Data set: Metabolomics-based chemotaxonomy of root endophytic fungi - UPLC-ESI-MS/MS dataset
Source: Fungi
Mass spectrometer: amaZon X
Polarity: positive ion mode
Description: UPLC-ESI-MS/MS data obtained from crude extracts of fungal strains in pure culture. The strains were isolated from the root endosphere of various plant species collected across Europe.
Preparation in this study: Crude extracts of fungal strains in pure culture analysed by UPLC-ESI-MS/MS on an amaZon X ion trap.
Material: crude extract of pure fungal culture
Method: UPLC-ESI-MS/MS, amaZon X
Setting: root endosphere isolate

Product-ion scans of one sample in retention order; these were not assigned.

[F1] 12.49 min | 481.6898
- 355.1756 [97]
- 356.2061 [25]
- 383.2330 [62]
- 384.1640 [10]
- 437.1515 [7]
- 441.1471 [4]
- 453.3070 [100]
- 463.2452 [10]
- 464.3072 [4]
- 465.3447 [6]

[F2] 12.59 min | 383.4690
- 187.1067 [9]
- 215.1548 [16]
- 227.1322 [18]
- 229.1795 [19]
- 239.1521 [8]
- 241.1171 [8]
- 269.1407 [12]
- 273.2151 [8]
- 275.1809 [11]
- 319.3191 [8]
- 337.2401 [22]
- 347.2179 [11]
- 365.2046 [100]
- 366.1872 [16]

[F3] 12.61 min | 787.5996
- 405.2033 [100]
- 406.2627 [11]
- 423.1597 [5]
- 457.1486 [12]
- 649.3135 [5]
- 673.3293 [9]
- 674.3374 [7]
- 753.4084 [5]
- 756.3547 [6]
- 767.4277 [19]
- 768.4369 [18]
- 769.2682 [10]
- 769.4707 [11]
- 770.4313 [15]

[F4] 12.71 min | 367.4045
- 187.1516 [17]
- 215.2074 [13]
- 225.1776 [21]
- 227.1605 [100]
- 228.1398 [30]
- 229.1688 [35]
- 251.1791 [15]
- 253.1824 [22]
- 268.1841 [11]
- 271.0438 [10]
- 307.1754 [19]
- 321.2087 [64]
- 322.2174 [13]
- 349.2150 [24]

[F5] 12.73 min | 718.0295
- 317.2097 [30]
- 335.2355 [19]
- 379.2364 [11]
- 407.2281 [11]
- 457.2915 [10]
- 483.2256 [10]
- 485.2726 [10]
- 673.4281 [14]
- 691.4206 [28]
- 697.3431 [7]
- 698.5178 [7]
- 699.4888 [10]
- 701.4271 [100]
- 702.3782 [10]

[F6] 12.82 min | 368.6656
- 187.1164 [46]
- 215.1486 [37]
- 225.1476 [25]
- 227.1521 [100]
- 228.1485 [38]
- 229.2205 [45]
- 239.1615 [24]
- 245.1092 [25]
- 255.1678 [40]
- 307.2054 [34]
- 309.2045 [72]
- 321.2542 [64]
- 349.1828 [33]
- 351.2191 [63]

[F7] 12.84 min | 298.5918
- 148.9590 [76]
- 197.2395 [94]
- 201.1977 [55]
- 202.0533 [41]
- 220.1468 [47]
- 227.2066 [60]
- 239.1783 [39]
- 250.2718 [83]
- 251.1097 [40]
- 261.0932 [63]
- 263.0219 [63]
- 268.2766 [100]
- 270.2932 [61]
- 277.0535 [93]

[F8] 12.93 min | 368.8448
- 157.0988 [16]
- 187.1343 [16]
- 225.1565 [24]
- 227.1708 [100]
- 228.1388 [36]
- 229.1726 [44]
- 253.1362 [20]
- 255.1796 [12]
- 271.1654 [15]
- 307.1873 [14]
- 311.1784 [11]
- 321.2202 [69]
- 322.2307 [16]
- 349.2022 [29]

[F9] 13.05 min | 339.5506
- 149.1481 [4]
- 167.1505 [4]
- 185.1873 [5]
- 199.1863 [6]
- 213.1512 [5]
- 227.1284 [7]
- 241.2073 [11]
- 255.2823 [6]
- 269.2624 [7]
- 283.2456 [9]
- 303.2759 [45]
- 304.2935 [12]
- 321.2996 [100]
- 322.2564 [23]

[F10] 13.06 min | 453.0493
- 281.0785 [15]
- 309.1404 [78]
- 311.1631 [15]
- 312.3294 [29]
- 325.1339 [71]
- 341.1760 [16]
- 410.3149 [15]
- 411.1724 [83]
- 413.1996 [100]
- 431.9513 [21]
- 432.4259 [21]
- 432.9737 [28]
- 433.3871 [22]
- 433.7220 [14]

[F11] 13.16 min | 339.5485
- 135.0970 [7]
- 139.1522 [7]
- 153.0600 [5]
- 199.0537 [5]
- 205.1216 [6]
- 227.1360 [9]
- 237.1231 [7]
- 241.1828 [11]
- 255.1182 [13]
- 269.2173 [5]
- 303.1728 [24]
- 304.2856 [10]
- 321.2977 [100]
- 322.3070 [13]

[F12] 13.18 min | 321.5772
- 123.0342 [5]
- 135.0753 [5]
- 179.1809 [6]
- 185.0739 [6]
- 191.1006 [7]
- 223.1002 [7]
- 225.1384 [8]
- 233.1950 [14]
- 251.1383 [24]
- 253.0062 [6]
- 265.1427 [19]
- 279.2225 [8]
- 290.0860 [6]
- 303.2393 [100]

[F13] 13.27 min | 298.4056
- 126.9121 [20]
- 156.9905 [28]
- 165.1780 [40]
- 187.0912 [26]
- 243.0816 [31]
- 251.1080 [29]
- 253.1309 [43]
- 256.3029 [44]
- 261.2361 [30]
- 265.0220 [73]
- 270.2408 [26]
- 279.0070 [26]
- 279.2543 [100]
- 280.0840 [29]

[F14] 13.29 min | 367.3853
- 187.1393 [27]
- 215.1918 [32]
- 225.1585 [32]
- 227.1527 [100]
- 228.1795 [27]
- 229.2048 [45]
- 253.1782 [28]
- 265.1712 [16]
- 267.1125 [21]
- 268.1555 [16]
- 279.1367 [15]
- 307.2528 [35]
- 321.2269 [69]
- 349.2234 [41]

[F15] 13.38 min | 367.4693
- 187.1674 [29]
- 225.1805 [25]
- 227.1436 [88]
- 228.2237 [21]
- 229.1873 [53]
- 253.1453 [30]
- 267.1727 [34]
- 268.1730 [50]
- 279.1861 [24]
- 307.2049 [48]
- 311.1557 [23]
- 321.2265 [100]
- 322.2006 [29]
- 349.2132 [56]

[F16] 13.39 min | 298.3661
- 135.1195 [76]
- 136.9904 [52]
- 148.1657 [75]
- 162.1469 [64]
- 195.1013 [56]
- 197.0469 [49]
- 199.1237 [84]
- 239.1942 [100]
- 240.0238 [59]
- 243.1473 [61]
- 251.3078 [66]
- 253.1093 [61]
- 254.1556 [51]
- 279.2736 [59]

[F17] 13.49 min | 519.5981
- 389.2100 [38]
- 390.1707 [14]
- 407.2338 [100]
- 408.2450 [22]

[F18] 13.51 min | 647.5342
- 329.1721 [5]
- 347.1592 [6]
- 385.2024 [8]
- 441.2397 [28]
- 442.2593 [6]
- 527.3622 [100]
- 528.3591 [26]
- 567.3593 [16]
- 591.3549 [10]
- 629.3575 [7]
- 645.3992 [6]

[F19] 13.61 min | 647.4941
- 291.1222 [14]
- 329.1459 [14]
- 347.1301 [13]
- 384.3608 [7]
- 385.2004 [19]
- 441.2660 [66]
- 442.2651 [22]
- 527.3643 [100]
- 528.3334 [30]
- 591.3207 [27]
- 592.2939 [14]
- 628.3239 [11]
- 629.2449 [11]
- 645.3834 [16]

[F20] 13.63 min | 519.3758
- 389.2109 [36]
- 390.2002 [13]
- 405.2439 [16]
- 406.2415 [7]
- 407.2205 [100]
- 408.2073 [24]
- 459.3656 [4]
- 475.3772 [4]
- 501.3341 [5]
- 502.2911 [5]

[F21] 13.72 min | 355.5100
- 187.1374 [30]
- 213.1176 [45]
- 215.1200 [31]
- 225.1358 [21]
- 227.2006 [24]
- 231.0955 [40]
- 241.1739 [35]
- 255.1546 [84]
- 256.1733 [49]
- 257.1994 [27]
- 295.2069 [24]
- 309.2172 [100]
- 310.2969 [30]
- 337.2296 [73]

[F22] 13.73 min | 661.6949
- 285.2101 [36]
- 293.1599 [42]
- 464.1828 [25]
- 489.2574 [32]
- 495.3007 [100]
- 533.3857 [37]
- 551.2867 [56]
- 553.4592 [36]
- 597.4914 [29]
- 617.4996 [43]
- 642.4290 [30]
- 643.3190 [52]
- 644.1462 [36]
- 644.5253 [36]

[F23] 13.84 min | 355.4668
- 161.1748 [45]
- 187.1398 [65]
- 227.1604 [46]
- 229.1340 [43]
- 231.0905 [55]
- 241.1361 [50]
- 245.1751 [41]
- 255.1099 [100]
- 256.1956 [67]
- 267.1580 [56]
- 269.1840 [47]
- 295.2277 [71]
- 309.2267 [96]
- 337.2400 [76]

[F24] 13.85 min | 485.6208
- 235.0216 [23]
- 240.1781 [17]
- 255.1194 [100]
- 285.1655 [20]
- 299.0427 [17]
- 319.2516 [26]
- 421.3345 [21]
- 429.1768 [22]
- 441.2981 [20]
- 451.2407 [29]
- 465.3985 [19]
- 466.3121 [26]
- 469.1884 [21]
- 483.4917 [18]

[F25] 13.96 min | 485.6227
- 256.2845 [63]
- 257.2366 [50]
- 301.0941 [56]
- 305.1186 [65]
- 408.3995 [61]
- 439.1935 [54]
- 443.1028 [53]
- 449.0200 [49]
- 465.4809 [47]
- 466.2264 [85]
- 467.3553 [85]
- 468.3361 [97]
- 469.3182 [100]
- 470.2726 [47]

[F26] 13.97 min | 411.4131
- 173.0903 [17]
- 191.1070 [30]
- 239.1392 [16]
- 241.1036 [23]
- 267.1657 [21]
- 268.1048 [23]
- 269.1052 [43]
- 285.1198 [86]
- 287.1272 [100]
- 288.1048 [27]
- 341.2556 [46]
- 342.1883 [21]
- 353.2786 [21]
- 393.3007 [62]

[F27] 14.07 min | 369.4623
- 175.1780 [21]
- 187.1497 [25]
- 215.1841 [28]
- 227.1227 [49]
- 229.1554 [35]
- 245.1426 [45]
- 269.2201 [57]
- 270.1875 [47]
- 271.1710 [21]
- 273.1352 [26]
- 309.2055 [33]
- 323.2019 [100]
- 324.2370 [21]
- 351.2498 [96]

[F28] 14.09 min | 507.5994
- 275.1023 [9]
- 379.1800 [18]
- 381.2094 [100]
- 382.1929 [29]
- 383.1762 [62]
- 425.1902 [81]
- 426.1573 [28]
- 427.1612 [64]
- 484.1900 [58]
- 484.5788 [56]
- 485.1547 [59]
- 486.0864 [36]
- 486.4963 [31]
- 487.0315 [23]

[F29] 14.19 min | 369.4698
- 173.0743 [17]
- 203.0937 [21]
- 215.1933 [26]
- 227.1655 [38]
- 229.1484 [31]
- 245.0989 [21]
- 255.1774 [19]
- 269.2041 [51]
- 270.2209 [36]
- 271.1750 [23]
- 309.2040 [19]
- 313.1657 [17]
- 323.2520 [100]
- 351.2309 [73]

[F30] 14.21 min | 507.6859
- 195.0934 [23]
- 381.1874 [100]
- 382.1611 [19]
- 383.1810 [36]
- 425.1680 [87]
- 426.1560 [32]
- 427.1506 [36]
- 484.0849 [30]
- 484.3400 [19]
- 484.9900 [28]
- 485.3325 [24]
- 485.8833 [42]
- 486.2228 [17]
- 489.3473 [19]

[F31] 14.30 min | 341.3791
- 149.1527 [37]
- 163.1439 [49]
- 177.1735 [36]
- 189.1600 [44]
- 191.1886 [46]
- 203.1514 [68]
- 205.1649 [29]
- 217.1480 [100]
- 231.1633 [96]
- 245.1991 [36]
- 257.1727 [28]
- 259.1685 [30]
- 271.1716 [34]
- 285.1883 [38]

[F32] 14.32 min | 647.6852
- 235.0325 [21]
- 291.0997 [19]
- 329.1077 [17]
- 347.0853 [15]
- 385.1806 [40]
- 441.2603 [100]
- 442.2309 [29]
- 527.3646 [12]
- 587.3358 [32]
- 591.3512 [46]
- 592.2803 [27]
- 605.2695 [24]
- 629.2745 [14]
- 631.3675 [14]

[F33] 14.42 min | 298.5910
- 119.0803 [52]
- 159.1153 [53]
- 175.9592 [92]
- 186.1468 [57]
- 195.2404 [49]
- 231.0843 [51]
- 250.1156 [100]
- 251.0898 [45]
- 254.1783 [60]
- 255.1106 [87]
- 265.0534 [58]
- 270.1274 [68]
- 278.2352 [69]
- 280.8757 [77]

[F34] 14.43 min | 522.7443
- 270.3152 [82]
- 298.3632 [100]
- 299.3547 [17]

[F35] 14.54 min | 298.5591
- 123.0094 [76]
- 129.0214 [29]
- 183.0532 [63]
- 186.2404 [22]
- 213.0849 [17]
- 225.1779 [32]
- 251.3026 [48]
- 252.8029 [64]
- 255.1795 [54]
- 270.1468 [59]
- 279.0842 [18]
- 281.0217 [24]
- 282.2092 [100]
- 296.9278 [41]

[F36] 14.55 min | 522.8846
- 225.0262 [13]
- 255.1650 [11]
- 270.2887 [86]
- 283.0325 [14]
- 298.3660 [100]
- 420.1159 [8]
- 439.1777 [25]
- 441.0632 [15]
- 465.3751 [19]
- 477.2945 [9]
- 498.9525 [11]
- 504.4367 [15]
- 505.3755 [25]
- 506.3669 [14]

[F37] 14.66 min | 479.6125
- 195.0656 [12]
- 197.0905 [100]
- 255.1033 [12]
- 265.2906 [12]
- 314.2409 [11]
- 318.2569 [12]
- 393.2329 [11]
- 433.3248 [22]
- 435.2423 [18]
- 457.7942 [14]
- 460.2984 [32]
- 461.2595 [12]
- 462.3988 [12]
- 463.3310 [19]

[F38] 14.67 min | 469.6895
- 213.1173 [16]
- 257.1158 [18]
- 259.1514 [18]
- 283.1274 [33]
- 284.1746 [20]
- 314.0665 [17]
- 369.2700 [18]
- 389.2492 [24]
- 413.1299 [52]
- 414.1574 [26]
- 425.2418 [18]
- 429.1781 [25]
- 450.3745 [28]
- 451.2878 [100]

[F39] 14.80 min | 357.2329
- 171.0606 [13]
- 201.0843 [13]
- 242.1983 [15]
- 243.0967 [13]
- 245.2022 [30]
- 267.0249 [21]
- 271.1440 [12]
- 285.1714 [23]
- 311.1266 [19]
- 324.3393 [12]
- 337.1279 [29]
- 338.3011 [35]
- 339.2982 [100]
- 355.1482 [11]

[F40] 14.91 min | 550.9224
- 283.2009 [15]
- 343.1685 [17]
- 393.2121 [21]
- 419.2808 [31]
- 425.1753 [18]
- 437.1266 [21]
- 465.1699 [31]
- 489.2875 [17]
- 505.3917 [36]
- 507.2854 [36]
- 531.2902 [21]
- 532.3472 [14]
- 533.3191 [24]
- 535.3544 [100]

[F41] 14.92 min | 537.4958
- 197.0610 [18]
- 213.0777 [7]
- 253.0908 [4]
- 255.1097 [100]
- 256.1110 [12]
- 491.3583 [10]

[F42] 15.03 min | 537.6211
- 197.0381 [11]
- 213.0905 [9]
- 255.1124 [100]
- 256.1210 [10]
- 479.2541 [8]
- 491.3939 [5]
- 497.2026 [21]

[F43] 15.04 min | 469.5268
- 172.0762 [18]
- 175.0544 [13]
- 259.1342 [21]
- 283.1282 [26]
- 313.1331 [18]
- 318.1542 [12]
- 413.1727 [26]
- 423.1140 [13]
- 423.3290 [12]
- 428.3975 [15]
- 450.9248 [16]
- 451.2873 [100]
- 452.1219 [20]
- 453.3179 [19]

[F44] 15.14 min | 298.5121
- 156.1431 [5]
- 186.1156 [15]
- 199.9906 [28]
- 232.0219 [54]
- 239.0221 [26]
- 251.0255 [10]
- 253.1464 [21]
- 255.1470 [100]
- 268.2078 [8]
- 270.2715 [23]
- 280.1411 [29]

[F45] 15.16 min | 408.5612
- 226.1296 [30]
- 240.1062 [15]
- 268.1723 [21]
- 322.2645 [10]
- 350.2678 [100]
- 351.2568 [21]
- 364.2457 [28]
- 365.2988 [9]
- 366.2898 [88]
- 367.2807 [26]
- 380.2502 [44]
- 381.3254 [12]
- 390.2466 [27]
- 391.2863 [8]

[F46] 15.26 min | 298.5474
- 125.0839 [24]
- 174.0528 [19]
- 177.0869 [19]
- 213.1160 [20]
- 227.2717 [34]
- 238.9592 [20]
- 253.0181 [8]
- 282.3342 [35]
- 286.8668 [100]

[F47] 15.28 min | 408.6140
- 226.1426 [31]
- 268.1623 [19]
- 281.2063 [16]
- 350.2661 [85]
- 351.2751 [20]
- 363.2610 [72]
- 364.2523 [31]
- 366.2829 [100]
- 367.3235 [28]
- 380.3093 [45]
- 389.1990 [21]
- 390.2780 [22]
- 391.1315 [28]
- 391.3902 [23]

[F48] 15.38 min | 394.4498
- 134.1091 [100]
- 135.1121 [6]
- 173.0756 [6]
- 282.2847 [8]
- 322.2521 [23]
- 323.2348 [33]
- 324.2257 [6]

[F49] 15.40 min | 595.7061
- 255.1181 [27]
- 256.1298 [5]
- 271.1166 [25]
- 313.1762 [100]
- 314.1497 [12]
- 509.1637 [6]

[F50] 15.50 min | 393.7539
- 199.0425 [7]
- 211.1245 [7]
- 227.1015 [5]
- 251.1394 [7]
- 267.1358 [19]
- 268.1596 [100]
- 269.1638 [36]
- 270.1404 [4]
- 309.2271 [6]
- 335.2788 [12]
- 375.2924 [4]

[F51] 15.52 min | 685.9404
- 239.0531 [11]
- 250.7719 [13]
- 353.0844 [10]
- 405.1867 [23]
- 419.2091 [13]
- 427.1469 [8]
- 453.3344 [11]
- 495.3345 [10]
- 515.3535 [100]
- 615.6821 [9]
- 637.2719 [8]
- 644.2725 [18]
- 669.5264 [16]
- 683.3654 [11]

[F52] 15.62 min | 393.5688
- 199.1029 [6]
- 225.1685 [6]
- 251.1302 [8]
- 267.1215 [15]
- 268.1340 [100]
- 269.1478 [39]
- 270.1234 [5]
- 291.1785 [10]
- 305.1278 [5]
- 309.2004 [7]
- 323.2121 [8]
- 335.1983 [13]
- 349.1984 [5]
- 375.2922 [6]

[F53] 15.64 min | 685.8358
- 291.2404 [19]
- 313.1155 [23]
- 431.1470 [38]
- 434.9562 [42]
- 473.3655 [26]
- 513.3359 [60]
- 514.3657 [42]
- 515.2832 [84]
- 572.4907 [28]
- 598.1468 [88]
- 609.0853 [25]
- 612.5209 [19]
- 617.1780 [39]
- 643.5623 [100]

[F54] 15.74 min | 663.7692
- 489.2548 [4]
- 490.3496 [5]
- 495.2555 [29]
- 496.2262 [19]
- 549.2443 [5]
- 551.2885 [77]
- 552.2708 [37]
- 607.2926 [100]
- 608.3096 [28]

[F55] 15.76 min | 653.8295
- 271.0837 [10]
- 313.1578 [36]
- 314.1089 [5]
- 317.1796 [9]
- 329.1615 [23]
- 371.2361 [100]
- 372.2098 [21]
- 373.1901 [7]
- 635.4254 [7]
- 636.4944 [5]

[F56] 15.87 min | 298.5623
- 100.0842 [67]
- 203.0843 [100]
- 221.0210 [7]
- 236.9905 [65]
- 252.8396 [59]
- 268.2405 [97]
- 283.2717 [49]

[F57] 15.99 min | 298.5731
- 152.1144 [17]
- 185.0538 [57]
- 212.2398 [43]
- 220.1745 [11]
- 245.2407 [54]
- 251.0799 [10]
- 252.0865 [100]
- 252.7517 [77]
- 270.3038 [24]
- 279.2406 [96]
- 296.3331 [13]

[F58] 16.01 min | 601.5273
- 303.1155 [4]
- 349.1472 [100]
- 350.1115 [20]
- 351.2046 [4]
- 415.0946 [7]
- 433.3280 [7]
- 459.3037 [11]
- 487.2859 [5]
- 545.3635 [7]
- 583.2767 [7]
- 584.3477 [6]
- 599.4602 [33]

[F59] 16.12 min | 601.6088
- 349.0948 [100]
- 350.1961 [20]
- 405.2969 [35]
- 415.1602 [43]
- 429.2351 [21]
- 433.1515 [71]
- 459.3424 [38]
- 473.1963 [17]
- 475.1596 [28]
- 545.2668 [25]
- 557.4432 [17]
- 583.2972 [93]
- 584.4298 [20]
- 585.3614 [29]

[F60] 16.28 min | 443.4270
- 227.1101 [27]
- 261.1119 [100]
- 311.3300 [38]
- 315.1547 [28]
- 373.1135 [29]
- 385.2502 [55]
- 386.2320 [44]
- 387.2996 [27]
- 397.0880 [33]
- 399.1389 [30]
- 424.2400 [30]
- 425.1984 [32]
- 427.2167 [29]
- 441.2950 [56]
